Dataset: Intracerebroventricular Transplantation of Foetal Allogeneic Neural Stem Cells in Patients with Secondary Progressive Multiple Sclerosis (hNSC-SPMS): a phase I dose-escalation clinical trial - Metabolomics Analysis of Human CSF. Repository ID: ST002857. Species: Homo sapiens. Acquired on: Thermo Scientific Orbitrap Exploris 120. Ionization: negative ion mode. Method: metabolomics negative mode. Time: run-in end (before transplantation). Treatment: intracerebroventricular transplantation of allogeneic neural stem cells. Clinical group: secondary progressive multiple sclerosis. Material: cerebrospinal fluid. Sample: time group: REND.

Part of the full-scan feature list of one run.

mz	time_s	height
747.1159	222	3.2e5
166.9937	222	3.1e5
807.0836	222	2.3e5
746.1182	222	2.3e5
677.1049	222	2.2e5
375.0421	222	1.8e5
897.1528	222	1.5e5
803.0870	223	1.4e6
523.0620	223	3.6e5
299.0809	223	2.8e5
932.1309	223	1.4e5
678.5521	223	1.3e5
804.0876	223	1.2e6
509.0644	223	1.6e5
753.1026	223	1.5e5
581.0487	223	1.4e5
214.8593	223	1.3e5
880.0859	223	8.1e5
656.1233	223	2.7e5
655.0685	223	2.2e5
827.1434	223	1.9e5
731.1210	223	1.5e5
449.0435	223	1.2e5
257.8463	223	1.1e5
879.0854	224	8.0e5
824.1453	224	5.8e5
731.0662	224	1.6e5
135.9710	224	9.1e4
72.9931	224	8.1e4
581.1039	224	7.6e4
763.1486	224	1.5e5
160.9375	224	1.4e5
599.0607	224	1.3e5
117.9326	224	1.3e5
821.1163	224	5.8e5
857.0932	224	3.1e5
858.0939	224	2.8e5
241.0743	224	1.7e5
367.2154	224	1.6e5
683.1725	224	1.1e5
376.2787	224	1.0e5
227.0414	224	1.0e5
701.5391	224	7.6e4
123.9021	224	1.0e6
822.1170	224	5.0e5
803.1059	224	4.8e5
894.1566	224	4.2e5
425.1853	224	3.6e5
93.0207	224	1.8e5
611.3837	224	1.7e5
516.3910	224	1.5e5
163.0400	224	1.4e5
445.2392	224	1.3e5
411.1697	224	6.6e4
281.2486	225	2.6e5
931.1312	225	2.2e5
581.1405	225	1.9e5
159.9425	225	1.9e5
453.2709	225	1.6e5
237.0985	225	1.4e5
819.1362	225	1.3e5
372.2940	225	1.1e5
449.0607	225	1.1e5
173.0455	225	8.6e4
421.1484	225	7.5e4
167.0377	225	1.2e6
519.3907	225	8.2e5
417.3406	225	6.6e5
473.3851	225	6.4e5
507.1215	225	5.8e5
593.3732	225	5.1e5
87.0088	225	4.7e5
351.2028	225	4.5e5
895.1550	225	4.2e5
256.8463	225	3.6e5
403.3065	225	3.3e5
285.0832	225	2.7e5
174.8871	225	2.3e5
446.0841	225	2.1e5
803.1609	225	1.9e5
535.4130	225	1.8e5
117.0557	225	1.5e5
535.0985	225	1.4e5
781.1143	225	1.4e5
677.4490	225	1.1e5
585.5285	225	9.9e4
729.1781	225	9.7e4
236.0962	225	9.5e4
609.1994	225	8.6e4
161.1003	225	8.5e4
780.1168	225	8.5e4
132.0302	225	7.5e4
341.1740	225	5.7e5
510.3651	225	5.2e5
701.5942	225	4.5e5
647.1273	225	4.1e5
685.1153	225	3.4e5
253.2172	225	3.3e5
329.2883	225	3.2e5
617.4824	225	2.7e5
